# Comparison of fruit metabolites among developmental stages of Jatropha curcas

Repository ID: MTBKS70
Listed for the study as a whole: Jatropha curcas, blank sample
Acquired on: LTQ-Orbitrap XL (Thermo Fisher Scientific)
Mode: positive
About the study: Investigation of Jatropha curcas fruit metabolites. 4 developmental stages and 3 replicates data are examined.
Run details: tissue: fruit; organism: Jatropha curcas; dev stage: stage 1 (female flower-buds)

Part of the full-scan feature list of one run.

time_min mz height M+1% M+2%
13.33 294.181 9.4e4 - -
13.33 163.042 8.9e4 - -
13.36 212.092 7.9e5 12 -
13.36 346.197 2.0e5 - -
13.40 510.021 5.5e5 14 11
13.40 527.048 4.7e5 14 -
13.40 521.245 3.3e5 25 -
13.40 296.124 9.9e4 - -
13.40 161.081 9.9e4 - -
13.40 270.642 9.6e4 - -
13.40 277.091 8.7e4 - -
13.43 385.170 3.2e5 - -
13.43 312.129 2.4e5 10 -
13.43 237.133 2.4e5 - -
13.43 234.097 2.1e5 - -
13.43 219.123 1.9e5 - -
13.43 253.128 1.6e5 - -
13.43 116.053 9.5e4 - -
13.46 430.065 2.3e5 14 -
13.46 207.086 2.2e5 - -
13.46 189.076 1.5e5 - -
13.46 195.123 1.3e5 - -
13.46 186.118 1.1e5 - -
13.46 205.108 1.0e5 - -
13.46 201.993 8.6e4 - -
13.49 334.161 1.4e5 - -
13.49 285.083 9.5e4 - -
13.49 263.112 8.9e4 - -
13.52 269.113 2.5e5 11 -
13.52 298.149 1.8e5 - -
13.56 430.191 1.9e5 - -
13.56 318.166 1.1e5 - -
13.56 304.150 1.0e5 - -
13.56 317.182 9.7e4 - -
13.59 650.149 1.1e5 - -
13.62 387.139 2.1e5 18 -
13.62 206.048 1.6e5 - -
13.62 994.968 1.2e5 80 -
13.62 361.124 8.3e4 - -
13.65 739.219 5.9e5 32 7
13.65 440.076 3.2e5 14 -
13.65 394.071 2.6e5 18 -
13.65 300.108 2.2e5 16 -
13.65 763.177 2.2e5 33 -
13.65 756.245 1.8e5 44 -
13.65 392.095 1.4e5 21 -
13.65 408.069 1.3e5 - -
13.65 296.124 1.3e5 - -
13.65 419.213 1.2e5 - -
13.65 500.134 1.0e5 - -
13.65 138.055 9.0e4 - -
13.68 215.139 5.4e5 9 -
13.68 239.102 2.5e5 - -
13.71 220.154 4.2e5 10 -
13.71 166.123 3.2e5 - -
13.71 202.144 2.7e5 - -
13.71 510.181 1.8e5 - -
13.71 318.202 1.1e5 - -
13.71 298.114 9.5e4 - -
13.74 286.092 3.4e5 - -
13.74 312.129 1.9e5 - -
13.74 278.033 1.1e5 - -
13.78 144.065 6.8e5 - -
13.78 286.128 3.9e5 15 -
13.78 334.161 2.0e5 - -
13.78 362.156 1.3e5 13 -
13.78 106.065 8.3e4 - -
13.81 611.139 4.5e5 35 -
13.81 305.065 3.9e5 14 -
13.81 350.108 2.8e5 17 -
13.81 259.129 2.7e5 13 -
13.81 253.118 2.0e5 - -
13.81 403.045 1.8e5 13 -
13.81 447.208 1.7e5 - -
13.81 286.139 1.2e5 - -
13.81 323.076 1.1e5 - -
13.81 184.133 1.1e5 - -
13.81 355.063 1.0e5 - -
13.84 512.160 4.6e5 20 -
13.84 361.171 1.2e5 - -
13.84 310.139 9.6e4 - -
13.84 320.181 9.3e4 - -
13.84 169.049 9.1e4 - -
13.84 209.126 8.8e4 - -
13.87 540.946 2.9e5 - -
13.87 288.191 1.2e5 - -
13.91 317.182 8.8e4 - -
13.94 173.076 6.0e5 19 -
13.94 348.176 2.6e5 15 -
13.94 345.144 2.3e5 - -
13.94 150.073 2.2e5 - -
13.94 433.229 1.3e5 - -
13.94 318.202 1.2e5 - -
13.94 246.145 1.2e5 - -
13.94 283.129 9.2e4 - -
13.97 362.192 1.7e5 - -
13.97 275.076 1.7e5 - -
13.97 472.166 1.6e5 21 -
13.97 375.187 1.4e5 - -
13.97 267.134 1.1e5 - -
